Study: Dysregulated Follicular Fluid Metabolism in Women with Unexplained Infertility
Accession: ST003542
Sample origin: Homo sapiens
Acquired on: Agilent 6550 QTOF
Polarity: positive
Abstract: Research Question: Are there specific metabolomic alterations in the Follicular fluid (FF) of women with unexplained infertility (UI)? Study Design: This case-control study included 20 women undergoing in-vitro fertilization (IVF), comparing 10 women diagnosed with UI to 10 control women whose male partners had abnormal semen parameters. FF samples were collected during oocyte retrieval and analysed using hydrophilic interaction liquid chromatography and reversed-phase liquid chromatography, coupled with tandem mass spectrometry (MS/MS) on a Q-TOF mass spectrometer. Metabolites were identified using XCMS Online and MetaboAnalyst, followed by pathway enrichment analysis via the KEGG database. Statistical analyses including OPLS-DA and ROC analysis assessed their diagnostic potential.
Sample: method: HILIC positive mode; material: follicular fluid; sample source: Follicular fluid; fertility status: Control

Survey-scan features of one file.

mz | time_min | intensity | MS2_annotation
238.0690 | 8.01 | 1.1e4 |
256.0796 | 8.01 | 8.9e3 |
123.0537 | 8.01 | 8.9e3 |
113.1059 | 8.06 | 3.1e4 |
229.1159 | 8.06 | 2.2e4 |
220.0791 | 8.06 | 1.2e4 |
235.0589 | 8.19 | 2.3e5 |
275.1575 | 8.26 | 1.8e4 |
281.1472 | 8.40 | 1.1e4 |
295.1466 | 8.40 | 8.7e3 |
337.1684 | 8.47 | 1.1e5 |
157.0590 | 8.47 | 3.2e4 |
220.1155 | 8.68 | 1.2e5 |
242.0973 | 8.68 | 3.6e4 |
382.8619 | 8.68 | 2.0e4 |
269.1212 | 8.68 | 1.6e4 |
202.1051 | 8.68 | 1.4e4 |
502.8183 | 8.76 | 9.2e3 |
164.9279 | 8.81 | 2.4e4 |
169.0589 | 8.81 | 9.3e3 |
332.1423 | 8.97 | 7.3e4 |
288.1527 | 8.97 | 2.1e4 |
318.1266 | 9.04 | 7.1e4 |
290.1318 | 9.04 | 1.4e4 |
198.0848 | 9.04 | 9.5e3 |
238.1160 | 9.04 | 8.8e3 |
144.0637 | 9.38 | 8.8e3 |
168.0744 | 9.38 | 8.7e3 |
188.0898 | 9.48 | 2.4e4 |
246.1311 | 9.48 | 2.0e4 |
146.9782 | 9.48 | 9.3e3 |
318.1876 | 9.82 | 1.0e4 |
262.9042 | 9.90 | 1.4e4 |
137.0245 | 10.10 | 1.9e4 |
217.0873 | 10.18 | 9.4e3 |
103.9541 | 10.36 | 9.9e3 |
144.9801 | 10.43 | 2.1e4 |
354.8633 | 10.43 | 9.4e3 |
496.8027 | 10.43 | 8.7e3 |
530.0990 | 10.59 | 2.3e4 |
376.8448 | 10.67 | 9.3e3 |
159.0456 | 10.73 | 1.3e5 |
177.0557 | 10.73 | 3.9e4 |
116.9986 | 10.73 | 1.2e4 |
173.0905 | 10.81 | 3.8e5 |
135.0090 | 10.81 | 4.0e4 |
191.0711 | 10.81 | 1.7e4 |
128.0690 | 10.81 | 1.1e4 |
156.0655 | 10.86 | 4.4e4 |
259.0900 | 10.99 | 2.0e4 |
127.0485 | 10.99 | 1.2e4 |
157.0742 | 11.08 | 1.1e4 |
263.1012 | 11.13 | 3.4e4 |
245.0900 | 11.13 | 1.6e4 |
203.0798 | 11.13 | 8.2e3 |
130.0486 | 11.21 | 1.1e5 |
239.1035 | 11.21 | 9.4e4 |
218.0830 | 11.21 | 1.0e4 |
182.0424 | 11.21 | 8.8e3 |
192.0839 | 11.21 | 8.6e3 |
204.0663 | 11.27 | 3.8e4 |
275.1026 | 11.27 | 3.3e4 |
250.9852 | 11.27 | 1.3e4 |
284.1308 | 11.27 | 9.5e3 |
252.1048 | 11.49 | 1.7e4 |
234.0941 | 11.49 | 1.0e4 |
310.1263 | 11.55 | 1.3e4 |
224.0894 | 11.55 | 8.2e3 |
290.1568 | 11.70 | 4.3e4 |
222.0744 | 11.78 | 1.0e4 |
281.1113 | 11.94 | 8.4e3 |
255.0984 | 12.00 | 1.3e5 |
408.0922 | 12.00 | 8.9e3 |
160.0582 | 12.08 | 4.3e4 |
210.0739 | 12.08 | 4.3e4 |
139.0485 | 12.08 | 3.3e4 |
172.0947 | 12.08 | 8.2e3 |
218.0996 | 12.14 | 4.2e4 | C9H16NO5+
196.0584 | 12.23 | 1.3e4 |
276.1408 | 12.29 | 7.5e4 |
202.0797 | 12.29 | 1.3e4 |
279.0948 | 12.29 | 1.1e4 |
261.0845 | 12.29 | 9.9e3 |
114.0642 | 12.29 | 9.9e3 |
309.1271 | 12.51 | 6.6e5 | C11H21N2O8+
291.1163 | 12.51 | 8.2e4 |
147.0747 | 12.51 | 8.0e4 |
273.1052 | 12.51 | 3.2e4 | C11H17N2O6+
226.0689 | 12.51 | 2.0e4 | C10H12NO5+
189.0852 | 12.51 | 1.7e4 |
208.0584 | 12.51 | 9.0e3 |
146.0793 | 12.51 | 8.6e3 |
172.0584 | 12.56 | 1.2e4 |
225.0850 | 12.56 | 1.2e4 |
282.1157 | 12.65 | 9.2e3 |
275.1214 | 12.81 | 2.1e5 |
217.0803 | 12.81 | 6.6e4 |
229.1160 | 12.81 | 9.1e3 |
284.0772 | 12.86 | 2.4e4 |
184.0714 | 12.86 | 1.7e4 |
